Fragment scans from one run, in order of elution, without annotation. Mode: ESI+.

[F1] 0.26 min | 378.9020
mz,intensity
96.923,8
114.897,12
142.949,14
164.932,100
167.980,8
184.982,11
186.915,26
202.892,8
204.919,12
244.868,11
266.880,13
280.138,9
288.864,25
306.871,8

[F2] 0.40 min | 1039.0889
mz,intensity
53.007,8
78.962,8
100.075,12
101.060,8
118.085,100
118.115,8
119.090,16
356.106,15
923.017,5

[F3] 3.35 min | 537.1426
mz,intensity
120.079,8
205.017,27
206.019,9
223.028,48
223.087,7
241.038,100
241.076,8
242.041,10
243.055,7
259.051,8
370.098,7
371.083,51
372.079,11
408.090,7

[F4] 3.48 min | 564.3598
mz,intensity
87.046,20
89.060,20
110.073,18
133.085,100
135.058,18
213.096,19
235.147,18
340.948,19
342.980,19
343.106,20
361.219,20
361.967,20
434.130,20
488.320,22

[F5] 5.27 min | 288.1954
mz,intensity
84.957,10
97.995,10
151.890,12
158.066,13
159.069,43
160.073,16
172.074,28
173.082,12
182.091,11
184.078,17
186.094,17
198.094,28
212.101,10
270.181,100

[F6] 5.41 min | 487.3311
mz,intensity
105.065,4
242.160,11
243.195,5
243.927,4
244.170,100
245.170,13
290.998,4
293.169,4
312.131,4
329.159,4
332.028,4
351.876,4
371.147,4
474.278,4

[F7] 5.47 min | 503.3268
mz,intensity
159.071,13
189.020,13
208.917,14
232.165,12
238.926,13
244.169,100
245.169,28
246.179,24
260.165,49
261.168,11
262.168,12
290.001,11
305.980,12
353.029,13

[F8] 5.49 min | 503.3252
mz,intensity
125.124,11
129.102,12
133.088,9
210.079,12
215.898,9
216.910,12
244.171,100
245.175,41
251.050,10
260.164,70
261.169,26
388.928,11
401.945,11
409.166,14

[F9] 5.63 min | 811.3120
mz,intensity
184.070,11
189.020,9
205.122,8
226.123,10
349.252,9
409.162,13
425.137,100
426.140,26
427.136,13
502.905,8
571.963,9
572.719,8
717.197,8
729.026,8

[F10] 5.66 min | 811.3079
mz,intensity
184.080,14
386.717,5
409.161,7
425.137,100
426.140,35
427.138,15
428.140,6
476.240,5
481.936,6
506.961,5
537.273,7
559.321,7
564.712,5
566.873,5

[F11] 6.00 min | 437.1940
mz,intensity
80.951,15
164.999,15
188.960,11
197.982,11
223.135,15
239.095,10
250.940,14
263.836,14
278.908,11
297.113,16
303.114,10
313.108,14
336.993,11
437.194,100

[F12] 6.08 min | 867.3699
mz,intensity
60.000,4
184.071,4
204.104,3
334.718,5
341.902,4
415.330,3
434.171,3
437.197,11
453.047,3
453.167,100
454.172,45
455.169,21
544.271,3
830.012,4

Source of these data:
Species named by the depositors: Homo sapiens
Instrument: maXis
Preparation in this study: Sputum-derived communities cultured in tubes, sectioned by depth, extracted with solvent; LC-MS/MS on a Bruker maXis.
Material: sputum culture section
Study: 3D WinCF Tubes
